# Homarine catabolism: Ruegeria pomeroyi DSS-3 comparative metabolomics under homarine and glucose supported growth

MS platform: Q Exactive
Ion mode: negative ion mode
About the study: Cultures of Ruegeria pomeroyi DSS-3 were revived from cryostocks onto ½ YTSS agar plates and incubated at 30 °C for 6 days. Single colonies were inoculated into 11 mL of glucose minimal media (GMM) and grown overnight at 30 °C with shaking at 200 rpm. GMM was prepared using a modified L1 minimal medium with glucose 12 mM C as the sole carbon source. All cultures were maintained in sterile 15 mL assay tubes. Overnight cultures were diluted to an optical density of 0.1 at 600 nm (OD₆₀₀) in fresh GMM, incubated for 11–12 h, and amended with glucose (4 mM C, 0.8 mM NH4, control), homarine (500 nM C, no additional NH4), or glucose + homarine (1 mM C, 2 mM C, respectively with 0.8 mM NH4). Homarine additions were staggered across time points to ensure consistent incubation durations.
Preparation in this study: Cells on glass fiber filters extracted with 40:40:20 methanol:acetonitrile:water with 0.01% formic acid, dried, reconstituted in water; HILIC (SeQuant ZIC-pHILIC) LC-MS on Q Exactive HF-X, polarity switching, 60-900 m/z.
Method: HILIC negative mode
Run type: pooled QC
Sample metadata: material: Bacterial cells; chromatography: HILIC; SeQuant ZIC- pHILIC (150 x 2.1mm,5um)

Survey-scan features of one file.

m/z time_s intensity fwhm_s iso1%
157.0113 440 3.0e4 7 -
76.0109 442 3.4e4 60 -
188.9387 443 6.9e4 100 -
206.0463 443 5.9e4 42 -
256.0858 443 4.9e4 25 -
99.0551 444 3.0e4 14 -
115.0326 445 4.1e4 9 -
61.0034 445 3.7e4 14 -
204.9127 446 4.6e4 73 -
104.0242 446 4.2e4 9 -
94.0034 446 3.7e4 16 -
248.0796 446 3.0e4 6 -
112.0392 449 3.0e4 12 -
140.9851 450 3.5e4 35 -
136.0394 450 3.1e4 13 -
155.0089 450 3.2e4 19 -
159.0290 451 9.6e4 16 -
61.0163 451 4.6e4 26 -
80.9639 452 2.8e5 4 -
302.0005 452 3.6e4 11 -
150.0163 452 3.5e4 7 -
213.0735 453 7.6e4 6 -
124.9903 454 6.0e4 12 -
128.9928 455 4.4e4 9 -
79.9561 455 3.3e4 21 -
162.0413 456 1.1e5 12 -
95.9829 456 4.7e4 14 -
146.0543 456 3.1e4 11 -
105.9347 457 4.6e4 63 -
98.0347 457 4.0e4 23 -
137.0458 457 3.4e4 10 -
148.0617 457 3.0e4 20 -
131.0833 459 9.3e4 13 -
184.0620 459 5.6e4 13 -
158.0714 459 5.2e4 11 -
227.3212 459 3.8e4 54 -
71.0125 459 3.2e4 14 -
122.0348 461 1.3e5 7 -
183.0668 461 6.3e4 6 -
135.0553 461 5.6e4 21 -
158.0462 461 4.8e4 27 -
174.0664 461 4.5e4 10 -
242.1037 461 4.1e4 72 -
176.0821 461 3.4e4 17 -
243.0998 461 3.3e4 24 -
88.9868 461 3.0e4 10 -
96.9762 462 2.2e5 138 -
191.0567 462 3.0e4 7 -
61.0169 463 4.2e4 4 -
108.9950 463 3.4e4 10 -
143.0704 463 3.3e4 28 -
137.9855 463 3.2e4 11 -
272.8833 463 3.1e4 22 -
151.0616 464 1.8e5 16 -
156.9429 464 5.4e4 39 -
78.9176 464 3.4e4 20 -
250.0364 465 3.3e4 31 -
187.0970 466 3.5e4 23 -
122.9664 467 7.1e4 120 -
123.9009 467 6.6e4 79 -
214.0803 468 7.8e4 51 -
112.0391 468 4.3e4 13 -
85.0394 468 3.9e4 64 -
300.9040 468 3.8e4 32 -
110.0235 468 3.7e4 28 -
151.0503 468 3.4e4 12 -
184.0851 468 3.9e4 10 -
122.0843 468 3.5e4 8 -
108.9950 469 3.0e4 21 -
146.0449 471 4.5e4 10 -
234.9321 472 6.2e4 61 -
132.0192 472 3.4e4 11 -
232.9243 473 2.2e5 38 -
95.9749 473 7.2e4 80 -
157.0112 473 2.9e4 17 -
194.9392 474 1.4e5 123 -
174.9539 474 1.2e5 37 -
310.9021 474 7.6e4 25 -
162.9592 475 9.3e4 25 -
77.9683 475 7.3e4 74 -
233.9238 475 4.0e4 43 -
174.9612 475 3.5e4 20 -
155.9460 476 7.2e4 36 -
99.0551 476 3.0e4 20 -
234.9212 477 3.0e4 21 -
204.0885 478 4.4e4 16 -
180.9573 478 4.0e4 30 -
214.0805 479 1.0e5 17 -
61.0163 479 4.3e4 8 -
134.9720 479 3.5e4 34 -
244.9057 479 3.1e4 11 -
159.0667 480 2.2e5 11 -
189.0774 480 1.4e5 7 -
198.0779 480 1.4e5 10 -
144.0557 480 1.3e5 9 -
135.0666 480 1.2e5 4 -
108.0555 480 9.9e4 30 -
190.0728 480 9.8e4 10 -
216.0886 480 7.6e4 6 -
225.0889 480 7.5e4 7 -
160.0507 480 7.3e4 7 -
267.0735 480 7.3e4 14 -
119.0239 480 6.5e4 12 -
201.0775 480 6.5e4 4 -
156.0558 480 5.7e4 12 -
135.0301 480 5.7e4 7 -
191.0931 480 5.3e4 15 -
110.0429 480 4.9e4 55 -
230.1043 480 4.7e4 16 -
178.0614 480 4.5e4 7 -
200.0572 480 3.5e4 16 -
218.1042 480 3.3e4 12 -
292.8914 481 5.1e4 46 -
140.9645 481 4.1e4 27 -
123.0664 481 3.3e4 6 -
258.9211 482 3.4e4 51 -
100.9843 483 1.4e5 159 -
96.9836 483 7.4e4 107 -
246.9298 483 3.2e4 18 -
222.9144 483 3.1e4 5 -
216.9214 483 3.0e4 29 -
151.0503 483 2.9e4 11 -
96.9762 484 2.5e5 23 -
173.9567 484 1.8e5 52 -
164.0344 484 6.0e4 78 -
208.9340 484 3.1e4 18 -
139.9745 485 3.3e4 8 -
206.1008 486 3.7e4 11 -
170.9960 487 6.5e4 53 -
272.0189 487 4.1e4 6 -
313.9309 488 5.9e4 47 -
68.9945 488 3.4e4 11 -
100.9448 488 1.4e5 50 -
69.0082 488 8.0e4 12 -
325.1842 488 3.8e4 6 -
168.0492 489 8.4e4 54 -
174.0664 489 3.4e4 27 -
163.8955 490 4.2e4 9 -
84.0271 491 4.2e4 41 -
110.0235 491 3.8e4 16 -
140.9851 491 3.3e4 12 -
214.0803 492 7.9e4 28 -
408.8388 492 3.5e4 8 -
121.0395 493 1.2e5 9 -
216.0885 493 6.9e4 10 -
84.0190 493 6.3e4 14 -
104.0242 493 5.7e4 11 -
137.0458 493 5.1e4 10 -
132.0193 493 3.5e4 8 -
225.0889 494 7.5e4 40 -
89.0133 494 5.3e4 8 -
142.0400 494 4.0e4 12 -
94.0285 494 4.0e4 37 -
410.8365 494 3.8e4 9 -
61.0257 495 3.5e4 67 -
115.0024 495 3.5e4 19 -
162.0663 497 2.0e5 4 -
146.0714 497 1.6e5 4 -
125.0345 497 1.3e5 10 -
169.8487 497 1.2e5 33 -
210.0780 497 1.1e5 13 -
185.0824 497 1.0e5 8 -
137.0346 497 1.0e5 6 -
173.0460 497 1.0e5 27 -
119.0603 497 9.7e4 9 -
167.8507 497 9.6e4 34 -
165.0773 497 9.1e4 44 -
184.0620 497 7.3e4 20 -
118.9102 497 5.4e4 8 -
188.0570 497 5.1e4 27 -
139.0502 497 4.1e4 12 -
196.0623 497 3.1e4 20 -
253.8835 498 9.3e4 28 -
256.8788 498 6.9e4 24 -
227.3151 498 6.1e4 25 -
61.0057 498 4.7e4 9 -
304.6802 499 1.7e5 23 -
224.7624 499 1.5e5 26 -
306.6780 499 1.2e5 20 -
61.0162 499 1.1e5 6 -
220.7664 499 9.3e4 23 -
61.0141 499 8.6e4 15 -
72.9918 499 8.3e4 12 -
127.0502 499 5.9e4 26 -
308.6760 499 5.7e4 21 -
176.9039 500 7.7e4 14 -
152.0456 500 6.8e4 12 -
72.0078 500 5.7e4 72 -
292.0046 500 5.5e4 28 -
460.7819 500 4.8e4 12 -
222.7643 501 1.9e5 24 -
360.8714 501 1.8e5 15 -
299.6851 501 1.6e5 24 -
160.8421 501 1.4e5 12 -
162.8400 501 6.7e4 12 -
120.9082 501 4.9e4 26 -
180.8414 502 2.5e5 12 -
174.9059 502 6.1e4 14 -
216.8976 503 2.8e5 14 -
61.0147 503 7.6e4 48 -
